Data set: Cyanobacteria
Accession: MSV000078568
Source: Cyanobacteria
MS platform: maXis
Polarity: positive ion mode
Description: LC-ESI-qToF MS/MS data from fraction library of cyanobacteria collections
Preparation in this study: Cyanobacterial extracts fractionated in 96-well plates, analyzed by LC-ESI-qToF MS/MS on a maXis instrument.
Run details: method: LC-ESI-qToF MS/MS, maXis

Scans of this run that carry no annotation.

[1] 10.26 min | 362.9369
mass:92.0946, intensity:10
mass:149.0219, intensity:11
mass:158.9632, intensity:61
mass:184.8891, intensity:11
mass:223.8371, intensity:10
mass:226.9513, intensity:100
mass:226.9921, intensity:11
mass:280.3051, intensity:12
mass:360.3269, intensity:30
mass:361.2343, intensity:14

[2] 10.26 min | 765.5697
mass:186.0181, intensity:20
mass:226.9496, intensity:100
mass:288.9265, intensity:20
mass:296.8990, intensity:21
mass:362.9231, intensity:35
mass:378.1934, intensity:18
mass:417.2607, intensity:21
mass:430.9135, intensity:26
mass:498.8895, intensity:21
mass:693.3494, intensity:21

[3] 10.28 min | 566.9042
mass:158.9666, intensity:19
mass:226.9518, intensity:100
mass:272.6980, intensity:14
mass:294.9382, intensity:26
mass:339.2109, intensity:13
mass:362.9256, intensity:69
mass:408.2332, intensity:13
mass:430.9146, intensity:58
mass:563.4023, intensity:12
mass:564.6115, intensity:17

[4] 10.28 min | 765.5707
mass:158.9656, intensity:72
mass:226.9495, intensity:100
mass:360.3253, intensity:35
mass:362.9269, intensity:65
mass:370.3553, intensity:35
mass:382.1939, intensity:35
mass:430.9162, intensity:41
mass:498.9102, intensity:35
mass:583.4010, intensity:37
mass:762.4765, intensity:34

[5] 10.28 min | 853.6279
mass:186.0805, intensity:50
mass:226.9515, intensity:100
mass:228.9662, intensity:54
mass:243.9402, intensity:49
mass:362.9204, intensity:73
mass:498.9222, intensity:61
mass:515.8881, intensity:48
mass:719.8485, intensity:49
mass:755.7765, intensity:55
mass:851.5840, intensity:84

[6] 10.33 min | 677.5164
mass:226.9525, intensity:64
mass:268.9645, intensity:69
mass:277.1787, intensity:60
mass:283.8713, intensity:65
mass:362.9288, intensity:69
mass:461.3030, intensity:64
mass:541.8051, intensity:61
mass:612.3994, intensity:61
mass:674.3524, intensity:64
mass:675.4658, intensity:100

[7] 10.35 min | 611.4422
mass:255.2442, intensity:35
mass:336.9214, intensity:50
mass:350.0118, intensity:37
mass:404.9173, intensity:35
mass:577.3502, intensity:63
mass:601.4290, intensity:34
mass:608.5455, intensity:35
mass:609.3567, intensity:42
mass:609.4167, intensity:50
mass:609.4595, intensity:100

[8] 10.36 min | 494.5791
mass:139.0709, intensity:12
mass:158.9658, intensity:18
mass:214.1605, intensity:16
mass:226.9501, intensity:100
mass:286.3204, intensity:14
mass:362.9240, intensity:24
mass:381.2952, intensity:13
mass:451.3403, intensity:14
mass:491.3604, intensity:12
mass:492.4541, intensity:28

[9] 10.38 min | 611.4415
mass:200.9493, intensity:46
mass:226.9483, intensity:91
mass:240.0452, intensity:58
mass:336.9291, intensity:56
mass:386.8564, intensity:54
mass:509.3130, intensity:44
mass:604.4468, intensity:51
mass:609.0763, intensity:54
mass:609.2853, intensity:70
mass:609.4393, intensity:100

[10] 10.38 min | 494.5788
mass:226.9529, intensity:100
mass:227.9612, intensity:29
mass:242.2845, intensity:62
mass:288.9224, intensity:31
mass:294.9352, intensity:44
mass:362.9271, intensity:40
mass:417.2438, intensity:32
mass:464.2562, intensity:36
mass:491.4413, intensity:62
mass:492.5005, intensity:31

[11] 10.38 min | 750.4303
mass:226.9476, intensity:8
mass:632.4230, intensity:6
mass:693.3522, intensity:6
mass:695.3506, intensity:6
mass:709.3770, intensity:100
mass:710.3757, intensity:44
mass:711.3788, intensity:42
mass:712.3799, intensity:28
mass:746.8393, intensity:8
mass:747.8557, intensity:8

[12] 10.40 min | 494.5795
mass:158.9633, intensity:32
mass:226.9507, intensity:100
mass:270.2412, intensity:45
mass:271.2444, intensity:24
mass:362.9270, intensity:29
mass:491.3008, intensity:22
mass:491.4456, intensity:56
mass:492.4014, intensity:89
mass:492.4366, intensity:51
mass:492.5852, intensity:25

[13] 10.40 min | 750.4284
mass:161.9546, intensity:5
mass:184.8880, intensity:5
mass:655.3146, intensity:6
mass:693.3475, intensity:10
mass:709.3789, intensity:100
mass:710.3832, intensity:46
mass:711.3834, intensity:34
mass:712.3849, intensity:35
mass:713.4359, intensity:7
mass:746.8507, intensity:9

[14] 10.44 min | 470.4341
mass:153.1583, intensity:7
mass:227.2051, intensity:7
mass:268.9651, intensity:7
mass:270.2431, intensity:100
mass:271.2464, intensity:39
mass:288.2518, intensity:12
mass:289.2579, intensity:8
mass:298.2737, intensity:11
mass:433.4450, intensity:15
mass:467.7909, intensity:10

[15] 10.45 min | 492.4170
mass:226.2136, intensity:5
mass:235.2758, intensity:4
mass:242.2153, intensity:5
mass:270.2433, intensity:100
mass:271.2467, intensity:20
mass:288.9230, intensity:4
mass:298.2744, intensity:7
mass:424.8977, intensity:4
mass:489.7902, intensity:4
mass:490.8080, intensity:6

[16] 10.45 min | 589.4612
mass:158.9629, intensity:43
mass:171.0571, intensity:34
mass:184.8864, intensity:100
mass:252.8773, intensity:52
mass:337.1623, intensity:56
mass:388.8516, intensity:58
mass:524.7670, intensity:33
mass:586.3572, intensity:34
mass:586.5355, intensity:36
mass:587.4153, intensity:37

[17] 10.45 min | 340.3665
mass:125.0933, intensity:70
mass:128.1026, intensity:56
mass:163.1449, intensity:75
mass:184.8857, intensity:59
mass:198.1830, intensity:78
mass:247.2492, intensity:70
mass:255.9418, intensity:62
mass:303.3076, intensity:70
mass:338.3401, intensity:100
mass:338.7903, intensity:56

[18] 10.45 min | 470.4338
mass:227.2009, intensity:17
mass:270.2429, intensity:100
mass:271.2456, intensity:23
mass:289.2585, intensity:9
mass:298.2784, intensity:11
mass:299.2772, intensity:11
mass:327.3147, intensity:8
mass:433.4383, intensity:9
mass:466.8299, intensity:8
mass:468.2905, intensity:8

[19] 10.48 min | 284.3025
mass:166.9875, intensity:74
mass:192.9651, intensity:79
mass:198.1858, intensity:58
mass:245.8787, intensity:69
mass:258.2486, intensity:56
mass:259.1256, intensity:100
mass:266.2793, intensity:61
mass:280.1324, intensity:97
mass:281.7769, intensity:74
mass:282.1645, intensity:60

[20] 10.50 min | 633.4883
mass:167.8627, intensity:17
mass:226.9514, intensity:100
mass:277.1756, intensity:20
mass:362.9297, intensity:83
mass:430.9098, intensity:78
mass:432.9188, intensity:18
mass:498.9009, intensity:25
mass:567.4767, intensity:16
mass:575.4066, intensity:18
mass:631.4418, intensity:26

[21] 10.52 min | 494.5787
mass:158.9613, intensity:9
mass:226.9487, intensity:38
mass:227.1370, intensity:7
mass:270.2394, intensity:21
mass:271.2463, intensity:10
mass:362.9173, intensity:8
mass:425.1293, intensity:7
mass:430.9113, intensity:8
mass:492.4022, intensity:100
mass:492.5428, intensity:8

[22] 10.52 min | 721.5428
mass:158.9678, intensity:34
mass:226.9508, intensity:100
mass:242.2151, intensity:33
mass:243.9371, intensity:48
mass:363.2023, intensity:34
mass:385.1801, intensity:35
mass:430.9179, intensity:76
mass:447.9061, intensity:40
mass:579.2178, intensity:35
mass:718.8226, intensity:35

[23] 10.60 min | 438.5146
mass:235.7487, intensity:36
mass:242.2831, intensity:45
mass:271.3229, intensity:38
mass:305.0117, intensity:34
mass:310.8713, intensity:37
mass:348.7701, intensity:34
mass:371.1618, intensity:41
mass:372.1652, intensity:100
mass:374.2874, intensity:42
mass:436.3375, intensity:38

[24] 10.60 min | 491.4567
mass:189.0868, intensity:55
mass:191.0484, intensity:44
mass:226.9511, intensity:62
mass:270.2405, intensity:100
mass:271.2474, intensity:52
mass:298.9188, intensity:76
mass:471.8127, intensity:59
mass:489.3152, intensity:52
mass:489.3958, intensity:55
mass:489.4260, intensity:50

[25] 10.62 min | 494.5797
mass:226.9507, intensity:100
mass:270.2462, intensity:62
mass:271.2402, intensity:17
mass:407.1084, intensity:17
mass:432.9956, intensity:16
mass:456.3078, intensity:15
mass:491.4416, intensity:77
mass:492.4046, intensity:56
mass:492.4469, intensity:71
mass:492.5502, intensity:34

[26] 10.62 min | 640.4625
mass:158.9626, intensity:64
mass:226.9561, intensity:87
mass:318.2548, intensity:60
mass:351.2384, intensity:65
mass:430.9029, intensity:100
mass:430.9524, intensity:81
mass:447.2773, intensity:68
mass:494.8406, intensity:64
mass:520.5716, intensity:64
mass:637.9687, intensity:60

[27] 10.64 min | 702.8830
mass:158.9620, intensity:36
mass:209.0832, intensity:12
mass:226.9512, intensity:86
mass:227.9549, intensity:27
mass:362.9246, intensity:65
mass:430.9125, intensity:100
mass:431.9090, intensity:16
mass:498.9027, intensity:56
mass:625.4195, intensity:11
mass:634.8764, intensity:11

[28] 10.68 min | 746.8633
mass:226.9485, intensity:19
mass:308.8889, intensity:9
mass:362.9207, intensity:11
mass:363.9310, intensity:8
mass:693.3383, intensity:10
mass:709.3779, intensity:100
mass:710.3770, intensity:16
mass:711.3751, intensity:22
mass:744.4600, intensity:10
mass:744.8337, intensity:13

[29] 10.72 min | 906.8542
mass:158.9664, intensity:19
mass:226.9511, intensity:100
mass:362.9283, intensity:20
mass:430.9107, intensity:28
mass:498.8979, intensity:19
mass:508.5870, intensity:11
mass:566.8860, intensity:12
mass:634.8695, intensity:45
mass:702.8636, intensity:26
mass:770.8539, intensity:29

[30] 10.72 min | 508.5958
mass:226.9510, intensity:100
mass:256.3046, intensity:50
mass:308.8923, intensity:81
mass:362.9293, intensity:50
mass:371.1619, intensity:71
mass:391.1866, intensity:46
mass:411.9451, intensity:46
mass:439.1393, intensity:59
mass:441.2700, intensity:49
mass:453.8077, intensity:47

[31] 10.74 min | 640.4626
mass:214.1594, intensity:72
mass:226.9514, intensity:100
mass:242.9236, intensity:48
mass:243.1767, intensity:45
mass:363.1499, intensity:48
mass:447.8973, intensity:49
mass:507.1396, intensity:50
mass:637.5207, intensity:52
mass:637.9675, intensity:69
mass:638.4634, intensity:85

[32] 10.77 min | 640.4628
mass:173.1538, intensity:42
mass:226.9503, intensity:100
mass:333.9580, intensity:32
mass:430.9214, intensity:35
mass:504.8779, intensity:33
mass:507.1317, intensity:49
mass:628.5800, intensity:34
mass:637.9624, intensity:49
mass:638.5944, intensity:42
mass:638.6731, intensity:32

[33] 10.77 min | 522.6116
mass:158.9628, intensity:48
mass:184.8863, intensity:100
mass:210.1814, intensity:46
mass:236.8228, intensity:48
mass:252.8667, intensity:61
mass:320.8672, intensity:46
mass:388.8532, intensity:58
mass:423.7457, intensity:62
mass:456.8484, intensity:48
mass:520.5821, intensity:67

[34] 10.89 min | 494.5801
mass:226.9492, intensity:100
mass:242.2770, intensity:11
mass:362.9288, intensity:18
mass:364.2605, intensity:10
mass:393.3339, intensity:12
mass:455.3062, intensity:21
mass:471.7890, intensity:12
mass:491.3711, intensity:13
mass:491.4461, intensity:11
mass:492.5531, intensity:24

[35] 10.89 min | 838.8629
mass:158.9597, intensity:14
mass:226.9506, intensity:100
mass:242.9245, intensity:10
mass:294.9381, intensity:20
mass:362.9260, intensity:21
mass:430.9104, intensity:26
mass:566.8932, intensity:46
mass:634.8786, intensity:19
mass:650.7072, intensity:10
mass:702.8614, intensity:32

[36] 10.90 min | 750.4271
mass:226.9542, intensity:12
mass:270.9916, intensity:10
mass:430.9116, intensity:15
mass:447.8914, intensity:9
mass:693.3456, intensity:9
mass:694.3625, intensity:10
mass:709.3818, intensity:100
mass:710.3824, intensity:38
mass:711.3752, intensity:38
mass:747.8411, intensity:10

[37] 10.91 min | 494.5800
mass:158.9668, intensity:19
mass:226.9515, intensity:100
mass:242.2818, intensity:11
mass:294.9366, intensity:24
mass:362.9253, intensity:31
mass:430.9147, intensity:27
mass:455.3151, intensity:19
mass:491.4437, intensity:12
mass:492.3987, intensity:12
mass:492.5523, intensity:15

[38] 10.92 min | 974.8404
mass:226.9514, intensity:100
mass:227.9533, intensity:12
mass:312.0587, intensity:11
mass:362.9277, intensity:37
mass:430.9164, intensity:21
mass:498.9070, intensity:15
mass:634.8735, intensity:11
mass:702.8676, intensity:16
mass:770.8466, intensity:12
mass:905.1223, intensity:10

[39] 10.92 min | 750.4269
mass:216.9307, intensity:8
mass:226.9521, intensity:22
mass:362.9232, intensity:9
mass:469.9261, intensity:8
mass:709.3822, intensity:100
mass:710.3842, intensity:43
mass:711.3779, intensity:34
mass:712.3849, intensity:22
mass:746.8477, intensity:8
mass:747.8521, intensity:17

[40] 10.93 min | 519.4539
mass:182.9001, intensity:70
mass:203.2122, intensity:72
mass:226.9524, intensity:97
mass:270.3145, intensity:93
mass:298.2403, intensity:61
mass:353.7232, intensity:71
mass:442.3128, intensity:64
mass:517.3569, intensity:63
mass:517.4080, intensity:100
mass:517.4642, intensity:99

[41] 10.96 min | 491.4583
mass:158.9650, intensity:52
mass:226.9487, intensity:100
mass:353.8125, intensity:31
mass:488.3368, intensity:36
mass:488.8349, intensity:37
mass:489.2662, intensity:49
mass:489.3016, intensity:52
mass:489.3649, intensity:45
mass:489.4266, intensity:31
mass:489.8020, intensity:70

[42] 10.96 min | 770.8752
mass:158.9629, intensity:19
mass:226.9527, intensity:100
mass:243.9492, intensity:8
mass:362.9269, intensity:20
mass:430.9132, intensity:10
mass:431.9028, intensity:6
mass:498.8983, intensity:27
mass:566.8912, intensity:14
mass:567.8788, intensity:6
mass:634.8753, intensity:13

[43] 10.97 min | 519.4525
mass:125.9358, intensity:60
mass:182.9099, intensity:45
mass:226.9524, intensity:100
mass:282.2174, intensity:63
mass:405.8563, intensity:70
mass:451.9692, intensity:46
mass:504.3900, intensity:51
mass:516.4075, intensity:64
mass:516.7824, intensity:51
mass:517.5155, intensity:69

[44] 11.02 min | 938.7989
mass:115.0409, intensity:13
mass:158.9634, intensity:17
mass:226.9506, intensity:100
mass:278.1406, intensity:13
mass:362.9234, intensity:37
mass:430.9150, intensity:43
mass:566.8865, intensity:34
mass:634.8766, intensity:27
mass:702.8619, intensity:14
mass:914.9366, intensity:13

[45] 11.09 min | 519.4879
mass:216.9568, intensity:53
mass:267.8236, intensity:47
mass:270.2487, intensity:100
mass:318.8700, intensity:52
mass:371.1599, intensity:68
mass:452.3120, intensity:49
mass:453.3834, intensity:54
mass:466.7214, intensity:55
mass:516.4071, intensity:51
mass:517.3725, intensity:49

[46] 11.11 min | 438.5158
mass:158.9600, intensity:55
mass:186.2189, intensity:79
mass:191.1198, intensity:67
mass:242.2814, intensity:87
mass:321.8542, intensity:54
mass:327.6812, intensity:68
mass:371.1644, intensity:100
mass:394.3332, intensity:66
mass:420.4495, intensity:54
mass:435.3047, intensity:54

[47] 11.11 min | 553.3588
mass:226.9530, intensity:8
mass:441.2130, intensity:16
mass:497.2777, intensity:100
mass:498.2805, intensity:25
mass:499.2866, intensity:11
mass:550.4141, intensity:7
mass:550.6227, intensity:10
mass:551.3464, intensity:5
mass:551.6357, intensity:7
mass:553.3514, intensity:5

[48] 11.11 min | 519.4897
mass:158.9660, intensity:49
mass:203.0955, intensity:44
mass:294.9374, intensity:47
mass:385.1757, intensity:50
mass:430.9149, intensity:49
mass:516.3997, intensity:89
mass:517.3675, intensity:100
mass:517.4481, intensity:54
mass:517.5465, intensity:44
mass:517.8395, intensity:48

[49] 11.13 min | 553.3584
mass:99.0504, intensity:6
mass:441.2157, intensity:11
mass:492.5400, intensity:7
mass:497.2768, intensity:100
mass:498.2856, intensity:38
mass:499.2920, intensity:13
mass:543.3939, intensity:7
mass:550.6249, intensity:7
mass:551.3590, intensity:8
mass:551.6230, intensity:12

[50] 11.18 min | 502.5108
mass:158.9298, intensity:23
mass:158.9628, intensity:33
mass:226.9498, intensity:100
mass:227.9504, intensity:32
mass:319.6652, intensity:25
mass:320.8611, intensity:41
mass:362.9245, intensity:37
mass:388.8567, intensity:28
mass:499.3672, intensity:25
mass:500.5209, intensity:29

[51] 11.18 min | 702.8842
mass:158.9624, intensity:22
mass:160.1211, intensity:13
mass:226.9515, intensity:100
mass:430.9122, intensity:99
mass:431.9142, intensity:14
mass:498.9025, intensity:36
mass:566.8851, intensity:20
mass:669.9626, intensity:14
mass:682.5549, intensity:12
mass:699.5982, intensity:15

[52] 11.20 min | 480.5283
mass:228.2290, intensity:66
mass:242.2826, intensity:42
mass:256.2632, intensity:100
mass:337.1610, intensity:39
mass:340.3512, intensity:36
mass:343.1455, intensity:42
mass:381.3145, intensity:38
mass:443.4464, intensity:37
mass:457.8980, intensity:35
mass:478.3853, intensity:62

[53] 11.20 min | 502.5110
mass:130.0986, intensity:36
mass:184.8876, intensity:79
mass:226.9498, intensity:100
mass:227.9552, intensity:43
mass:277.1320, intensity:37
mass:320.8649, intensity:66
mass:388.8497, intensity:39
mass:499.3557, intensity:45
mass:500.3705, intensity:35
mass:500.5150, intensity:53

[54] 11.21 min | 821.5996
mass:158.9620, intensity:47
mass:217.0532, intensity:21
mass:226.9513, intensity:100
mass:243.9426, intensity:25
mass:255.1360, intensity:23
mass:280.8847, intensity:23
mass:326.9139, intensity:21
mass:352.8469, intensity:30
mass:596.7852, intensity:22
mass:770.8532, intensity:23

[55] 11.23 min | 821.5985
mass:226.9497, intensity:100
mass:242.2917, intensity:55
mass:362.9307, intensity:84
mass:381.2637, intensity:54
mass:381.9479, intensity:57
mass:422.3891, intensity:57
mass:430.8999, intensity:84
mass:638.9926, intensity:55
mass:683.0480, intensity:62
mass:755.3371, intensity:56

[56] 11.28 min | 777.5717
mass:164.9366, intensity:71
mass:184.8830, intensity:69
mass:207.1401, intensity:70
mass:226.9525, intensity:92
mass:235.0895, intensity:65
mass:241.1418, intensity:64
mass:371.1744, intensity:100
mass:773.6123, intensity:68
mass:774.8890, intensity:77
mass:775.8817, intensity:74

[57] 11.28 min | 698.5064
mass:158.9631, intensity:39
mass:226.9512, intensity:100
mass:311.2928, intensity:16
mass:362.9287, intensity:22
mass:430.9171, intensity:70
mass:498.8908, intensity:14
mass:566.8849, intensity:28
mass:634.8805, intensity:18
mass:695.9991, intensity:12
mass:696.5040, intensity:18

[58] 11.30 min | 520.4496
mass:242.2095, intensity:5
mass:270.2426, intensity:100
mass:270.3134, intensity:4
mass:271.2445, intensity:14
mass:298.2740, intensity:98
mass:299.2758, intensity:20
mass:326.3032, intensity:3
mass:517.5103, intensity:4
mass:518.3389, intensity:3
mass:518.5623, intensity:4

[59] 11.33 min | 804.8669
mass:139.1222, intensity:10
mass:158.9595, intensity:13
mass:200.9594, intensity:24
mass:226.9506, intensity:100
mass:362.9184, intensity:22
mass:430.9120, intensity:25
mass:431.9261, intensity:10
mass:498.9014, intensity:23
mass:566.8853, intensity:14
mass:634.8729, intensity:13

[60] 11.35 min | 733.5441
mass:158.9614, intensity:42
mass:226.9500, intensity:86
mass:362.9222, intensity:36
mass:430.9074, intensity:69
mass:498.9007, intensity:29
mass:520.4358, intensity:41
mass:592.8041, intensity:31
mass:698.4807, intensity:100
mass:698.9866, intensity:55
mass:699.9871, intensity:29
